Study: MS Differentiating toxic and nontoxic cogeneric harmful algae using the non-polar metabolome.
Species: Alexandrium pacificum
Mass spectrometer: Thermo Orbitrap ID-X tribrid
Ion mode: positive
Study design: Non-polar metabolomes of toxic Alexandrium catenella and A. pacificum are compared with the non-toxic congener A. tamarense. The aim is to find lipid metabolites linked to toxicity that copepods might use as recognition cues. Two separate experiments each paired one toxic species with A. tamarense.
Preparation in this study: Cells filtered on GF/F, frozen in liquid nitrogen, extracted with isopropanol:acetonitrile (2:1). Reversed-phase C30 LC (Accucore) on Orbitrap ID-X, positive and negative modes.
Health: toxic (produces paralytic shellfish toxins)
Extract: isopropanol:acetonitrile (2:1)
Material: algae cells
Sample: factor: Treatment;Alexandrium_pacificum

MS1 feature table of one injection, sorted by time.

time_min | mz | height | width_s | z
4.43 | 960.692 | 1.5e6 | 4 | 1
4.43 | 635.572 | 8.6e5 | 4 | 1
4.43 | 335.258 | 5.9e5 | 8 | -
4.44 | 594.509 | 7.4e5 | 7 | 1
4.44 | 569.435 | 6.4e5 | 5 | 1
4.45 | 605.525 | 3.2e6 | 10 | 1
4.45 | 627.507 | 1.1e6 | 7 | -
4.45 | 1072.699 | 1.1e6 | 3 | 1
4.45 | 650.583 | 7.8e5 | 7 | 1
4.45 | 1004.746 | 6.4e5 | 4 | -
4.45 | 692.630 | 5.5e5 | 4 | -
4.46 | 766.559 | 3.2e6 | 7 | 1
4.46 | 1147.909 | 2.8e6 | 5 | 1
4.46 | 1180.021 | 1.1e6 | 3 | 1
4.47 | 1174.956 | 1.3e6 | 4 | 1
4.47 | 733.645 | 1.2e6 | 6 | 1
4.47 | 369.352 | 1.1e6 | 6 | -
4.47 | 679.562 | 7.3e5 | 7 | 1
4.47 | 691.562 | 5.3e5 | 4 | -
4.47 | 1202.003 | 5.2e5 | 3 | 1
4.48 | 825.549 | 3.1e6 | 3 | 1
4.48 | 603.535 | 1.5e6 | 4 | 1
4.48 | 775.549 | 1.2e6 | 5 | 1
4.48 | 912.635 | 8.4e5 | 5 | 1
4.48 | 566.478 | 8.0e5 | 5 | 1
4.48 | 289.216 | 7.0e5 | 10 | -
4.48 | 1098.714 | 6.9e5 | 5 | 1
4.48 | 577.519 | 6.6e5 | 5 | -
4.48 | 701.544 | 5.7e5 | 3 | -
4.48 | 693.578 | 5.6e5 | 3 | 1
4.49 | 606.509 | 2.4e6 | 3 | 1
4.49 | 846.609 | 1.2e6 | 5 | 1
4.49 | 797.531 | 1.2e6 | 3 | 1
4.49 | 611.465 | 1.2e6 | 2 | 1
4.49 | 771.573 | 9.5e5 | 5 | -
4.49 | 896.640 | 9.0e5 | 6 | 1
4.49 | 685.480 | 6.0e5 | 3 | 1
4.49 | 338.342 | 5.5e5 | 7 | -
4.50 | 661.480 | 3.5e6 | 3 | 1
4.50 | 592.494 | 1.5e6 | 4 | 1
4.50 | 597.449 | 9.6e5 | 3 | -
4.50 | 705.578 | 8.2e5 | 3 | 1
4.50 | 772.574 | 8.1e5 | 6 | 1
4.50 | 851.564 | 6.1e5 | 3 | 1
4.50 | 684.556 | 5.5e5 | 4 | 1
4.50 | 639.498 | 5.3e5 | 3 | -
4.50 | 1197.924 | 9.4e5 | 4 | 1
4.50 | 694.541 | 8.0e5 | 3 | 1
4.50 | 922.677 | 5.7e5 | 3 | 1
4.50 | 673.480 | 5.3e5 | 3 | 1
4.51 | 668.525 | 2.1e6 | 5 | 1
4.51 | 1224.971 | 7.9e5 | 3 | 1
4.51 | 687.496 | 5.4e5 | 5 | 1
4.52 | 1221.924 | 2.9e6 | 4 | 1
4.52 | 651.438 | 2.7e6 | 6 | 1
4.52 | 587.467 | 1.0e6 | 5 | 1
4.52 | 569.456 | 1.0e6 | 5 | 1
4.52 | 725.518 | 8.9e5 | 6 | 1
4.52 | 640.530 | 7.6e5 | 4 | 1
4.52 | 657.520 | 7.5e5 | 3 | -
4.53 | 313.274 | 7.6e5 | 6 | -
4.54 | 311.237 | 1.2e6 | 4 | -
4.54 | 1242.984 | 1.1e6 | 4 | 1
4.54 | 385.274 | 1.0e6 | 5 | -
4.54 | 674.516 | 5.8e5 | 7 | -
4.55 | 720.562 | 4.0e6 | 3 | 1
4.55 | 631.540 | 3.4e6 | 6 | 1
4.55 | 850.617 | 1.7e6 | 6 | 1
4.55 | 653.523 | 1.0e6 | 4 | 1
4.55 | 848.588 | 9.7e5 | 3 | 1
4.55 | 482.457 | 7.1e5 | 3 | -
4.55 | 1216.969 | 5.4e5 | 4 | -
4.56 | 750.585 | 2.5e6 | 6 | 1
4.56 | 1363.060 | 8.3e5 | 5 | 1
4.56 | 790.559 | 6.3e5 | 5 | 1
4.56 | 676.572 | 5.1e5 | 4 | -
4.57 | 972.692 | 9.5e5 | 4 | 1
4.57 | 676.599 | 7.7e5 | 8 | -
4.58 | 782.651 | 6.1e5 | 5 | 1
4.59 | 756.599 | 7.8e5 | 5 | 1
4.59 | 703.452 | 6.7e5 | 7 | -
4.59 | 776.583 | 5.5e5 | 6 | 1
4.60 | 424.451 | 1.9e6 | 6 | 1
4.60 | 610.184 | 1.3e6 | 4 | 1
4.61 | 339.289 | 5.7e5 | 4 | 1
4.61 | 751.533 | 4.5e6 | 4 | 1
4.61 | 1129.685 | 2.5e6 | 5 | 1
4.61 | 717.651 | 1.5e6 | 4 | 1
4.61 | 774.609 | 8.8e5 | 4 | 1
4.61 | 780.635 | 8.2e5 | 8 | 1
4.61 | 800.661 | 7.6e5 | 5 | 1
4.62 | 754.619 | 3.8e6 | 4 | 1
4.62 | 661.480 | 2.2e6 | 6 | 1
4.62 | 684.556 | 1.8e6 | 4 | 1
4.63 | 830.593 | 5.2e5 | 5 | 1
4.64 | 756.556 | 3.3e6 | 5 | 1
4.64 | 784.588 | 8.0e5 | 5 | 1
4.65 | 806.614 | 1.3e6 | 4 | 1
4.66 | 660.556 | 6.8e5 | 4 | 1
4.66 | 761.512 | 5.7e5 | 5 | 1
4.66 | 914.651 | 5.6e5 | 7 | 1
4.66 | 759.567 | 5.2e5 | 4 | 1
4.67 | 962.708 | 6.5e5 | 4 | 1
4.68 | 1028.755 | 1.3e6 | 7 | 1
4.68 | 637.480 | 1.1e6 | 6 | 1
4.68 | 986.708 | 1.1e6 | 7 | 1
4.68 | 934.677 | 9.5e5 | 4 | 1
4.68 | 1004.755 | 9.2e5 | 4 | 1
4.68 | 958.734 | 7.7e5 | 7 | 1
4.68 | 492.405 | 6.6e5 | 13 | -
4.68 | 709.573 | 5.9e5 | 8 | -
4.69 | 707.703 | 2.9e6 | 7 | 1
4.69 | 550.629 | 1.5e6 | 4 | 1
4.69 | 958.677 | 1.3e6 | 6 | 1
4.69 | 1042.771 | 9.3e5 | 6 | 1
4.69 | 450.467 | 5.3e5 | 4 | 1
4.71 | 586.519 | 3.4e6 | 4 | 1
4.71 | 626.512 | 1.9e6 | 5 | 1
4.71 | 749.677 | 1.3e6 | 4 | -
4.71 | 413.266 | 6.0e5 | 6 | 1
4.71 | 649.588 | 5.4e5 | 4 | 1
4.72 | 1054.653 | 1.9e6 | 6 | 1
4.72 | 495.441 | 7.5e5 | 3 | 1
4.72 | 949.605 | 6.6e5 | 4 | 1
4.73 | 535.433 | 4.6e6 | 4 | 1
4.73 | 1047.877 | 3.7e6 | 4 | 1
4.73 | 530.478 | 1.1e6 | 3 | 1
4.73 | 750.680 | 6.6e5 | 6 | 1
4.74 | 775.692 | 2.0e6 | 6 | 1
4.74 | 602.481 | 1.5e6 | 6 | 1
4.74 | 647.539 | 9.4e5 | 4 | 1
4.74 | 689.586 | 9.2e5 | 4 | 1
4.74 | 987.904 | 5.9e5 | 3 | 1
4.74 | 624.463 | 5.4e5 | 3 | 1
4.74 | 703.602 | 5.1e5 | 4 | 1
4.75 | 780.575 | 2.3e6 | 6 | 1
4.75 | 475.460 | 1.0e6 | 6 | 1
4.76 | 1123.909 | 9.3e5 | 3 | 1
4.77 | 843.755 | 1.8e6 | 5 | 1
4.77 | 542.589 | 1.3e6 | 5 | -
4.77 | 593.525 | 5.7e5 | 5 | 1
4.78 | 498.536 | 3.3e6 | 6 | 1
4.78 | 1117.985 | 1.7e6 | 4 | 1
4.78 | 772.594 | 1.4e6 | 4 | 1
4.78 | 526.567 | 1.1e6 | 5 | 1
4.78 | 635.544 | 8.6e5 | 3 | 1
4.78 | 716.583 | 6.8e5 | 6 | 1
4.78 | 993.053 | 6.2e5 | 4 | 1
4.78 | 1063.935 | 6.1e5 | 4 | 1
4.78 | 647.504 | 6.0e5 | 4 | -
4.78 | 1139.967 | 5.8e5 | 4 | 1
4.78 | 703.470 | 5.6e5 | 6 | 1
4.78 | 709.552 | 5.2e5 | 4 | -
4.79 | 880.666 | 4.1e6 | 5 | 1
4.79 | 634.541 | 1.7e6 | 4 | 1
4.79 | 1041.953 | 1.6e6 | 4 | 1
4.79 | 1275.972 | 1.6e6 | 4 | 1
4.79 | 571.472 | 1.3e6 | 4 | 1
4.79 | 497.515 | 9.5e5 | 5 | -
4.79 | 693.507 | 8.4e5 | 4 | 1
4.80 | 688.551 | 2.4e6 | 4 | 1
4.80 | 589.483 | 2.1e6 | 5 | 1
4.80 | 1199.940 | 1.8e6 | 5 | 1
4.80 | 665.514 | 1.3e6 | 4 | 1
4.80 | 721.646 | 8.3e5 | 4 | 1
4.80 | 337.274 | 7.8e5 | 4 | 1
4.80 | 898.656 | 6.6e5 | 7 | 1
4.80 | 617.550 | 5.5e5 | 5 | 1
4.80 | 1352.003 | 5.5e5 | 4 | 1
4.80 | 313.274 | 5.4e5 | 5 | -
4.80 | 627.439 | 5.2e5 | 5 | 1
4.81 | 618.509 | 1.0e6 | 4 | 1
4.81 | 789.564 | 6.0e5 | 4 | 1
4.82 | 1115.924 | 3.8e6 | 3 | 1
4.83 | 1268.956 | 9.2e5 | 4 | 1
4.84 | 479.494 | 4.5e6 | 5 | 1
4.84 | 566.598 | 2.1e6 | 6 | 1
4.84 | 1225.956 | 1.1e6 | 4 | 1
4.84 | 580.614 | 1.1e6 | 6 | 1
4.84 | 1102.849 | 1.0e6 | 4 | 1
4.84 | 1344.987 | 8.1e5 | 4 | 1
4.84 | 619.541 | 6.7e5 | 4 | 1
4.84 | 597.488 | 5.4e5 | 5 | 1
4.84 | 736.543 | 3.6e6 | 5 | 1
4.84 | 660.556 | 1.5e6 | 7 | 1
4.84 | 1294.971 | 1.3e6 | 4 | 1
4.84 | 1141.940 | 1.2e6 | 4 | 1
4.84 | 615.498 | 1.2e6 | 5 | 1
4.84 | 792.606 | 5.3e5 | 6 | -
4.85 | 1427.021 | 4.5e6 | 4 | 1
4.85 | 1370.958 | 3.3e6 | 4 | 1
4.85 | 685.436 | 1.5e6 | 6 | 1
4.85 | 1251.971 | 8.3e5 | 4 | 1
4.85 | 1299.927 | 8.2e5 | 4 | 1
4.86 | 707.491 | 1.3e6 | 5 | -
4.87 | 711.522 | 7.2e5 | 4 | -
4.87 | 722.527 | 5.8e5 | 4 | 1
4.88 | 808.630 | 2.7e6 | 4 | 1
4.88 | 813.585 | 7.0e5 | 5 | 1
4.88 | 934.677 | 5.3e5 | 5 | 1
4.89 | 1004.755 | 6.4e5 | 5 | 1
4.90 | 763.527 | 1.1e6 | 6 | 1
4.90 | 786.603 | 1.1e6 | 4 | 1
4.92 | 732.557 | 1.6e6 | 6 | 1
4.92 | 1030.771 | 1.1e6 | 8 | -
4.92 | 705.651 | 5.5e5 | 4 | 1
4.93 | 560.467 | 1.2e6 | 6 | 1
4.93 | 731.666 | 8.7e5 | 4 | 1
4.93 | 1044.786 | 6.8e5 | 9 | 1
4.94 | 960.692 | 9.0e5 | 8 | 1
4.94 | 988.724 | 6.6e5 | 8 | 1
4.94 | 565.423 | 6.1e5 | 5 | 1
4.95 | 588.520 | 6.6e5 | 5 | 1
4.95 | 778.559 | 5.3e5 | 6 | 1
4.96 | 984.692 | 1.4e6 | 5 | 1
4.96 | 1054.771 | 1.3e6 | 5 | 1
4.96 | 1068.786 | 9.0e5 | 4 | 1
4.96 | 964.666 | 7.7e5 | 15 | 1
4.96 | 1012.724 | 7.3e5 | 6 | 1
4.96 | 1031.774 | 6.1e5 | 8 | 1
4.96 | 587.465 | 2.7e6 | 4 | 1
4.96 | 644.525 | 1.5e6 | 5 | 1
4.96 | 547.472 | 5.4e5 | 5 | 1
4.97 | 582.509 | 4.5e6 | 4 | 1
4.97 | 416.373 | 5.8e5 | 18 | -
4.97 | 1151.940 | 5.8e5 | 4 | 1
4.98 | 436.342 | 1.6e6 | 17 | -
4.98 | 566.598 | 1.1e6 | 6 | -
4.98 | 670.541 | 7.0e5 | 5 | 1
4.98 | 907.714 | 6.4e5 | 5 | 1
4.99 | 479.494 | 1.8e6 | 5 | 1
4.99 | 747.661 | 1.7e6 | 5 | 1
4.99 | 804.575 | 1.1e6 | 5 | 1
4.99 | 786.646 | 6.7e5 | 4 | 1
5.00 | 806.591 | 2.6e6 | 5 | 1
5.00 | 580.614 | 6.6e5 | 6 | 1
5.01 | 687.496 | 3.5e6 | 5 | 1
5.01 | 661.480 | 2.9e6 | 6 | 1
5.01 | 666.640 | 5.5e5 | 6 | 1
5.02 | 710.572 | 2.2e6 | 6 | 1
5.02 | 684.556 | 1.6e6 | 8 | 1
5.05 | 732.556 | 1.4e6 | 6 | -
5.07 | 478.389 | 1.5e6 | 20 | 1
5.07 | 944.719 | 5.5e5 | 7 | 1
5.07 | 660.556 | 2.9e6 | 5 | -
5.07 | 692.619 | 2.3e6 | 4 | 1
5.07 | 588.499 | 2.2e6 | 7 | 1
5.07 | 706.635 | 1.9e6 | 4 | 1
5.07 | 650.572 | 1.2e6 | 4 | 1
5.07 | 630.546 | 1.1e6 | 7 | 1
5.07 | 287.201 | 7.7e5 | 8 | 1
5.07 | 313.274 | 6.0e5 | 5 | 1
5.07 | 437.345 | 5.3e5 | 17 | -
5.08 | 1251.971 | 1.4e6 | 4 | 1
5.08 | 615.498 | 1.3e6 | 4 | -
5.08 | 622.541 | 9.1e5 | 4 | 1
5.08 | 597.488 | 5.3e5 | 4 | 1
5.10 | 774.601 | 5.9e5 | 5 | 1
5.10 | 1024.724 | 5.6e5 | 4 | 1
5.11 | 1052.755 | 7.2e5 | 4 | 1
5.13 | 964.723 | 1.1e6 | 5 | 1
5.14 | 1006.770 | 1.7e6 | 4 | 1
5.14 | 663.496 | 1.4e6 | 6 | 1
5.14 | 936.692 | 1.2e6 | 6 | 1
5.14 | 1020.786 | 1.2e6 | 4 | 1
5.14 | 800.617 | 6.6e5 | 6 | 1
5.14 | 686.572 | 5.9e5 | 6 | -
5.15 | 735.661 | 2.0e6 | 6 | 1
5.16 | 684.203 | 1.3e6 | 4 | 1
5.16 | 583.470 | 9.0e5 | 7 | 1
5.17 | 606.546 | 1.9e6 | 8 | 1
5.18 | 703.602 | 3.3e6 | 4 | 1
5.18 | 616.497 | 3.2e6 | 5 | 1
5.18 | 661.555 | 2.1e6 | 4 | 1
5.18 | 717.618 | 1.9e6 | 4 | 1
5.18 | 812.619 | 6.8e5 | 4 | 1
5.19 | 761.677 | 3.6e6 | 6 | 1
5.19 | 784.588 | 3.0e6 | 4 | 1
5.19 | 693.578 | 1.1e6 | 5 | 1
5.19 | 789.543 | 7.0e5 | 4 | -
5.19 | 994.713 | 6.5e5 | 12 | -
5.19 | 582.509 | 5.9e5 | 6 | -
5.19 | 729.618 | 5.7e5 | 6 | 1
5.21 | 642.513 | 6.9e5 | 7 | -
5.21 | 687.571 | 5.5e5 | 4 | 1
5.22 | 1014.739 | 2.1e6 | 4 | 1
5.22 | 741.575 | 1.7e6 | 5 | 1
5.22 | 652.599 | 1.4e6 | 5 | 1
5.22 | 694.646 | 7.7e5 | 4 | 1
5.22 | 991.663 | 6.3e5 | 4 | 1
5.22 | 952.766 | 5.5e5 | 4 | 1
5.22 | 952.702 | 5.2e5 | 4 | 1
5.23 | 1056.786 | 3.0e6 | 4 | 1
5.23 | 1070.802 | 2.0e6 | 5 | 1
5.23 | 629.523 | 1.5e6 | 6 | 1
5.23 | 538.538 | 5.3e5 | 2 | -
5.24 | 607.541 | 2.5e6 | 6 | 1
5.24 | 624.640 | 1.6e6 | 5 | 1
5.24 | 582.593 | 7.5e5 | 5 | 1
5.25 | 986.708 | 3.9e6 | 5 | 1
5.25 | 638.656 | 1.5e6 | 5 | 1
5.25 | 566.514 | 7.1e5 | 4 | 1
5.25 | 1246.030 | 5.9e5 | 6 | 1
5.25 | 884.661 | 5.7e5 | 7 | 1
5.25 | 1038.739 | 5.7e5 | 5 | 1
5.26 | 655.539 | 3.5e6 | 7 | 1
5.26 | 537.535 | 3.4e6 | 4 | 1
5.26 | 1010.708 | 1.7e6 | 4 | 1
5.26 | 591.518 | 1.1e6 | 12 | -
5.26 | 538.483 | 1.0e6 | 4 | 1
5.26 | 521.456 | 9.0e5 | 4 | 1
5.26 | 681.468 | 8.9e5 | 6 | -
5.26 | 1080.786 | 6.7e5 | 5 | 1
5.26 | 567.438 | 6.3e5 | 10 | 1
5.27 | 636.556 | 3.6e6 | 5 | 1
5.27 | 562.483 | 3.3e6 | 6 | 1
5.27 | 678.614 | 3.3e6 | 8 | 1
5.27 | 578.514 | 1.9e6 | 4 | 1
5.27 | 629.454 | 1.2e6 | 4 | 1
5.27 | 966.682 | 1.2e6 | 23 | 1
5.27 | 734.677 | 7.0e5 | 8 | -
5.27 | 832.609 | 6.8e5 | 4 | 1
5.27 | 900.672 | 6.4e5 | 7 | 1
5.27 | 864.635 | 5.9e5 | 4 | 1
5.27 | 239.179 | 5.6e5 | 3 | -
5.27 | 652.532 | 5.2e5 | 5 | 1
5.28 | 1199.016 | 1.1e6 | 4 | 1
5.28 | 313.274 | 1.1e6 | 4 | -
5.28 | 335.258 | 1.0e6 | 4 | 1
5.29 | 624.556 | 1.9e6 | 4 | 1
5.29 | 799.605 | 9.7e5 | 4 | 1
5.29 | 874.677 | 7.6e5 | 4 | 1
5.29 | 257.190 | 6.8e5 | 6 | 1
5.29 | 914.687 | 5.6e5 | 4 | 1
5.30 | 720.661 | 1.7e6 | 8 | 1
5.30 | 1522.011 | 7.9e5 | 3 | 1
5.30 | 1501.032 | 7.8e5 | 3 | 1
5.30 | 898.656 | 6.0e5 | 6 | 1
5.30 | 891.527 | 4.1e6 | 5 | 1
5.30 | 681.554 | 1.5e6 | 6 | 1
5.30 | 950.687 | 1.2e6 | 19 | 1
5.30 | 732.578 | 5.3e5 | 6 | -
5.30 | 780.578 | 5.2e5 | 4 | 1
5.31 | 996.642 | 3.9e6 | 4 | 1
5.31 | 908.530 | 2.8e6 | 4 | -
5.31 | 704.630 | 1.7e6 | 6 | 1
5.31 | 1010.658 | 1.7e6 | 4 | 1
5.31 | 1088.834 | 1.7e6 | 5 | 1
5.31 | 912.538 | 1.4e6 | 4 | 1
5.31 | 746.677 | 1.3e6 | 6 | 1
5.31 | 532.439 | 8.7e5 | 4 | 1
5.32 | 639.496 | 2.0e6 | 4 | 1
5.32 | 931.520 | 1.3e6 | 5 | 1
5.32 | 1229.987 | 1.1e6 | 4 | 1
5.32 | 760.693 | 5.9e5 | 7 | 1
5.33 | 662.572 | 7.2e5 | 4 | 1
5.34 | 840.573 | 6.2e5 | 4 | 1
5.35 | 765.543 | 7.6e5 | 5 | 1
5.35 | 1254.990 | 6.7e5 | 3 | 1
5.35 | 1280.003 | 6.1e5 | 3 | 1
5.36 | 788.619 | 7.7e5 | 5 | 1
5.36 | 882.624 | 6.0e5 | 4 | -
5.36 | 952.724 | 5.8e5 | 4 | 1
5.37 | 590.514 | 2.5e6 | 11 | -
5.37 | 632.561 | 1.5e6 | 12 | 1
5.37 | 646.577 | 7.5e5 | 6 | 1
5.37 | 564.535 | 7.5e5 | 5 | 1
5.37 | 627.640 | 6.2e5 | 5 | 1
5.38 | 289.216 | 3.8e6 | 5 | 1
5.38 | 719.593 | 2.5e6 | 5 | 1
5.38 | 613.624 | 1.7e6 | 4 | 1
5.38 | 731.484 | 7.3e5 | 8 | -
5.38 | 548.501 | 6.2e5 | 4 | 1
5.39 | 735.734 | 1.5e6 | 7 | 1
5.39 | 924.693 | 1.3e6 | 4 | 1
5.39 | 918.682 | 8.0e5 | 8 | 1
5.39 | 1189.008 | 7.6e5 | 3 | 1
5.40 | 686.555 | 8.5e5 | 3 | -
5.40 | 173.448 | 7.9e5 | 8 | -
5.40 | 908.740 | 5.9e5 | 6 | -
5.41 | 679.470 | 1.6e6 | 6 | 1
5.41 | 735.661 | 1.3e6 | 5 | 1
5.41 | 948.671 | 1.2e6 | 10 | 1
5.41 | 311.237 | 1.2e6 | 6 | 1
5.41 | 866.651 | 9.1e5 | 10 | -
5.41 | 748.594 | 5.7e5 | 5 | 1
5.42 | 385.274 | 1.4e6 | 6 | 1
5.42 | 962.708 | 1.3e6 | 4 | 1
5.42 | 907.522 | 1.2e6 | 4 | -
5.42 | 860.661 | 1.0e6 | 4 | 1
5.42 | 702.547 | 7.8e5 | 6 | 1
5.42 | 632.525 | 2.7e6 | 5 | 1
5.42 | 1566.039 | 8.7e5 | 4 | 1
5.42 | 1012.637 | 5.4e5 | 6 | 1
5.43 | 924.525 | 1.2e6 | 4 | -
5.43 | 968.698 | 1.1e6 | 9 | 1
5.43 | 992.697 | 9.8e5 | 9 | 1
5.43 | 936.693 | 8.2e5 | 7 | -
5.43 | 779.565 | 7.4e5 | 6 | 1
5.43 | 536.504 | 6.7e5 | 7 | 1
